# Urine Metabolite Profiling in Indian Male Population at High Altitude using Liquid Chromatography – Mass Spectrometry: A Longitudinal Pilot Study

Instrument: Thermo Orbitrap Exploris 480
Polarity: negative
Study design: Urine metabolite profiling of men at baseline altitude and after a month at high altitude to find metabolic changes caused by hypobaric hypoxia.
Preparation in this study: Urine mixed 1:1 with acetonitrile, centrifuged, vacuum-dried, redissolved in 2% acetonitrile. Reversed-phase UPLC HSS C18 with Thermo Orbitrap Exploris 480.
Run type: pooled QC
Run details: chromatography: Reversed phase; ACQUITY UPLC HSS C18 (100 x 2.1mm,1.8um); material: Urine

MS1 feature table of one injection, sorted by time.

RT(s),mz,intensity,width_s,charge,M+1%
332,403.1961,1.0e7,4,1,19
332,377.0900,9.1e6,7,-,-
332,329.0869,8.1e6,4,-,-
332,287.1492,5.6e6,26,-,-
332,759.3062,5.3e6,5,-,-
332,387.1649,4.2e6,8,-,-
332,341.1231,4.0e6,5,-,-
332,103.0399,2.5e6,54,-,-
332,719.2749,2.5e6,4,-,-
333,799.3372,1.9e7,4,-,-
333,377.1442,1.7e7,6,-,-
333,239.9965,1.1e7,5,-,-
333,239.0918,8.1e6,5,-,-
333,372.1839,3.5e6,4,-,-
333,211.0970,3.4e6,5,-,-
333,769.2537,3.4e6,4,-,-
333,803.3326,3.4e6,6,-,-
333,497.1320,3.4e6,6,-,-
333,234.0798,3.2e6,7,-,-
333,615.1733,3.2e6,5,-,-
333,260.1132,2.9e6,5,-,-
333,178.0529,2.8e6,12,-,-
333,131.0711,2.7e6,16,-,-
334,263.0223,1.9e7,5,-,-
334,246.9911,1.8e7,5,-,-
334,277.0015,1.8e7,5,-,-
334,217.1075,1.4e7,7,1,15
334,247.0638,8.2e6,4,-,-
334,195.0657,6.7e6,14,-,-
334,127.0763,6.7e6,6,-,-
334,256.9754,3.9e6,7,-,-
334,362.1527,3.6e6,8,-,-
334,177.0552,3.3e6,4,-,-
334,663.1948,3.2e6,4,-,-
334,109.0658,2.9e6,5,-,-
335,711.2124,7.1e6,5,-,-
335,341.0867,6.7e6,8,-,-
335,231.0325,6.6e6,6,-,-
335,645.1840,6.1e6,4,-,-
335,209.0449,3.6e6,7,-,-
336,401.1077,1.5e7,5,-,-
336,241.1075,1.2e7,6,1,13
336,363.1186,1.0e7,4,-,-
336,342.1547,1.0e7,6,1,19
336,371.1336,9.5e6,5,-,-
336,717.2052,8.0e6,4,-,-
336,677.1741,7.4e6,6,1,25
336,333.1183,7.0e6,13,1,18
336,247.0274,5.7e6,6,-,-
336,656.2004,5.0e6,5,-,-
336,178.0267,4.7e6,5,-,-
336,304.0852,4.3e6,7,-,-
336,229.0170,4.0e6,7,-,-
336,519.0257,3.9e6,4,-,-
336,535.1808,3.9e6,4,-,-
336,366.1218,3.2e6,4,-,-
336,134.0371,3.0e6,5,-,-
336,675.1582,3.0e6,6,-,-
336,149.0605,2.9e6,5,-,-
336,252.9838,2.8e6,5,-,-
336,278.9995,2.7e6,4,-,-
337,261.1336,1.4e7,8,1,13
337,159.0658,1.2e7,6,-,-
337,606.1813,1.1e7,5,1,43
337,257.1023,9.1e6,19,-,-
337,463.0803,8.5e6,5,-,-
337,496.0906,4.6e6,4,-,-
337,311.0764,4.5e6,6,-,-
337,228.0871,4.5e6,6,-,-
337,659.1272,4.2e6,4,-,-
337,524.0857,4.1e6,4,-,-
337,339.1074,3.9e6,8,-,-
337,649.1793,3.7e6,11,1,39
337,647.1635,2.6e6,10,-,-
338,218.9962,1.2e7,6,-,-
338,172.0972,1.1e7,6,-,-
338,397.1128,1.1e7,5,1,19
338,119.0348,9.0e6,37,-,-
338,584.1063,8.9e6,5,1,23
338,183.0293,6.2e6,5,-,-
338,598.1220,5.8e6,5,1,31
338,161.0240,5.0e6,5,-,-
338,206.0817,5.0e6,5,-,-
338,645.1112,4.1e6,5,-,-
338,261.0431,4.1e6,6,-,-
338,617.1165,3.9e6,4,-,-
339,243.1343,1.2e7,5,-,-
339,320.1165,8.0e6,5,-,-
339,294.1009,7.4e6,6,-,-
339,365.1805,5.0e6,11,-,-
339,333.0641,4.3e6,4,-,-
339,344.1816,2.9e6,7,-,-
340,113.0607,1.0e7,6,-,-
340,315.1553,9.6e6,5,-,-
340,623.1635,6.3e6,5,1,19
340,130.0871,5.0e6,6,-,-
340,325.0921,4.6e6,6,-,-
340,461.2013,4.6e6,8,-,-
340,162.0226,3.8e6,6,-,-
340,281.0593,3.8e6,5,-,-
